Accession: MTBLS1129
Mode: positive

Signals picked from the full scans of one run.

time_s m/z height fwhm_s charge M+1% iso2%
181 671.347 4.2e3 6 - - -
181 257.975 4.2e3 19 - - -
182 517.747 1.7e4 2 - - -
182 393.225 1.7e4 2 - - -
182 667.346 1.6e4 3 - - -
182 674.336 1.4e4 4 - - -
182 589.326 1.3e4 2 2 49 -
182 674.132 1.3e4 4 - - -
182 498.777 1.3e4 2 - - -
182 563.537 1.1e4 2 2 39 -
182 345.502 1.1e4 2 - - -
182 674.535 1.0e4 3 - - -
182 532.249 8.3e3 2 - - -
182 674.731 8.3e3 2 - - -
182 842.671 7.9e3 4 - - -
182 304.787 7.2e3 2 - - -
182 562.287 7.2e3 3 - - -
182 875.396 6.2e3 3 - - -
182 460.213 5.9e3 1 - - -
182 522.305 5.9e3 2 2 49 -
182 667.545 5.6e3 3 - - -
182 663.543 4.5e3 2 - - -
182 783.850 4.3e3 2 - - -
182 290.945 4.1e3 55 - - -
182 482.229 1.5e4 2 2 42 -
182 488.269 1.5e4 3 - - -
182 608.382 8.8e3 2 - - -
182 510.265 6.0e3 1 - - -
182 626.840 5.7e3 2 - - -
182 479.191 5.6e3 2 - - -
182 562.109 5.4e3 3 3 75 -
182 651.340 5.2e3 4 - - -
182 553.959 1.6e4 2 - - -
182 554.287 1.5e4 1 - - -
182 463.258 9.2e3 3 - - -
182 509.267 7.5e3 3 3 51 -
182 554.618 7.0e3 1 - - -
182 613.334 6.7e3 2 - - -
182 830.419 6.4e3 2 2 78 -
182 925.508 5.4e3 2 1 48 -
182 548.281 4.5e3 3 - - -
182 496.733 4.3e3 2 - - -
182 421.724 4.2e3 1 - - -
183 274.137 2.0e4 2 2 39 -
183 665.347 1.3e4 3 - - -
183 374.227 1.1e4 1 - - -
183 601.828 6.3e3 2 - - -
183 352.149 6.0e3 2 2 47 -
183 524.249 4.3e3 4 - - -
183 549.826 1.1e4 2 2 69 -
183 527.766 7.7e3 2 - - -
183 373.242 5.1e3 1 - - -
183 545.563 1.3e4 2 - - -
183 790.883 1.2e4 2 2 77 -
183 409.425 7.1e3 1 - - -
183 725.678 7.0e3 2 3 120 -
183 514.265 6.1e3 2 - - -
183 579.840 5.3e3 2 2 68 -
183 549.290 5.3e3 3 - - -
183 409.677 5.3e3 2 - - -
183 360.216 5.2e3 2 - - -
183 648.331 4.8e3 2 - - -
183 522.246 4.4e3 2 - - -
183 544.763 4.1e3 2 - - -
184 644.827 2.7e4 2 2 120 -
184 696.703 2.4e4 2 - - -
184 798.873 2.1e4 3 2 93 -
184 866.627 1.4e4 2 2 114 -
184 696.500 1.2e4 2 1 58 -
184 678.864 1.1e4 2 - - -
184 756.714 8.6e3 3 3 114 -
184 809.855 6.4e3 2 2 93 -
184 400.692 6.0e3 2 - - -
184 866.362 5.2e3 2 - - -
184 715.667 5.1e3 1 - - -
184 396.198 4.7e3 2 - - -
184 687.666 4.5e3 2 - - -
184 558.212 4.5e3 2 - - -
184 880.098 4.3e3 2 - - -
184 258.212 2.5e4 1 2 40 -
184 871.368 2.3e4 2 - - -
184 697.106 2.3e4 3 - - -
184 327.145 2.1e4 2 2 26 -
184 870.366 1.8e4 2 - - -
184 859.429 1.6e4 2 3 128 -
184 866.881 1.5e4 2 - - -
184 697.303 1.5e4 2 - - -
184 656.316 8.4e3 2 - - -
184 654.564 8.4e3 2 - - -
184 527.587 8.0e3 2 3 122 -
184 862.879 7.1e3 2 - - -
184 656.566 7.0e3 2 - - -
184 540.042 6.8e3 2 - - -
184 552.296 6.2e3 2 - - -
184 408.212 6.1e3 2 - - -
184 654.315 5.9e3 3 - - -
184 525.455 5.5e3 2 - - -
184 516.303 5.3e3 3 - - -
184 552.093 5.1e3 1 - - -
184 735.887 4.9e3 2 - - -
184 472.278 4.9e3 4 - - -
184 874.752 4.4e3 1 - - -
184 688.356 4.3e3 5 - - -
184 515.419 2.2e4 2 1 34 -
184 609.810 1.3e4 3 2 44 -
184 610.057 9.3e3 2 - - -
184 810.765 8.8e3 2 3 132 -
184 490.933 8.2e3 2 - - -
184 812.735 5.7e3 2 - - -
184 503.273 5.5e3 3 - - -
184 653.277 4.8e3 2 - - -
184 732.324 4.6e3 2 1 61 -
184 874.608 4.4e3 3 - - -
185 718.356 1.9e4 2 2 72 -
185 493.883 1.7e4 2 3 69 -
185 370.665 1.7e4 3 2 38 -
185 496.587 1.6e4 2 3 95 -
185 662.805 1.4e4 2 - - -
185 370.915 1.2e4 2 - - -
185 475.558 1.0e4 2 3 69 -
185 505.765 9.4e3 1 - - -
185 740.824 7.4e3 2 - - -
185 492.226 7.1e3 3 - - -
185 418.208 6.5e3 2 - - -
185 443.771 6.2e3 2 2 63 -
185 177.950 5.3e3 10 - - -
185 357.131 5.2e3 2 - - -
185 818.088 4.1e3 1 - - -
185 736.384 1.6e4 4 2 84 -
185 797.448 7.4e3 2 - - -
185 471.249 6.8e3 4 - - -
185 598.786 6.2e3 3 2 103 -
185 427.731 5.3e3 2 - - -
185 569.632 4.2e3 2 - - -
185 556.989 2.4e4 2 3 97 -
185 849.358 1.1e4 2 - - -
185 503.905 8.4e3 3 3 92 -
185 627.667 7.1e3 2 3 69 -
185 891.353 6.8e3 2 2 69 -
185 427.482 6.1e3 2 - - -
185 835.479 5.4e3 2 - - -
185 471.001 4.2e3 2 - - -
185 682.693 2.2e4 2 - - -
185 852.607 2.0e4 2 - - -
185 705.497 1.8e4 3 - - -
185 682.894 1.8e4 2 - - -
185 705.897 1.7e4 2 - - -
185 882.369 1.7e4 2 - - -
185 881.368 1.5e4 2 - - -
185 877.877 1.4e4 2 2 65 -
185 682.293 1.2e4 2 1 66 -
185 848.869 1.2e4 2 - - -
185 706.301 7.5e3 1 - - -
185 873.876 7.4e3 2 - - -
185 887.359 5.5e3 2 - - -
185 724.030 5.2e3 2 - - -
185 651.339 5.2e3 3 - - -
185 887.104 4.4e3 2 2 108 -
185 857.101 4.3e3 2 - - -
186 705.702 2.1e4 2 - - -
186 682.493 2.1e4 2 - - -
186 541.284 1.6e4 2 2 85 -
186 849.113 1.3e4 2 - - -
186 706.099 1.2e4 2 - - -
186 683.096 1.2e4 3 - - -
186 723.030 1.0e4 2 3 118 -
186 877.623 1.0e4 2 2 121 -
186 705.298 9.8e3 2 - - -
186 848.616 7.0e3 2 - - -
186 522.511 5.6e3 2 - - -
186 891.102 5.3e3 2 2 105 -
186 857.357 4.6e3 2 1 77 -
186 883.130 4.6e3 2 - - -
186 885.859 4.3e3 2 - - -
186 382.194 4.1e3 5 - - -
186 819.438 4.1e3 3 - - -
186 808.439 2.3e4 2 2 84 -
186 551.949 1.1e4 2 - - -
186 470.272 7.6e3 3 - - -
186 902.527 4.8e3 1 - - -
186 243.206 1.2e4 2 - - -
186 549.300 9.7e3 1 - - -
186 549.625 9.6e3 2 - - -
186 513.713 6.4e3 1 - - -
186 567.272 5.6e3 2 - - -
186 640.319 5.2e3 2 - - -
186 495.235 4.8e3 2 - - -
186 549.961 4.1e3 2 - - -
187 497.213 1.2e4 3 - - -
187 962.479 1.1e4 3 1 61 -
187 552.803 9.3e3 2 - - -
187 342.811 7.2e3 2 3 62 -
187 727.837 6.3e3 1 - - -
187 497.878 5.3e3 2 - - -
187 481.747 1.4e4 2 2 53 -
187 245.086 7.2e3 1 - - -
187 507.020 7.2e3 2 - - -
187 985.477 6.9e3 2 - - -
187 516.005 4.4e3 1 - - -
187 470.979 2.3e4 1 - - -
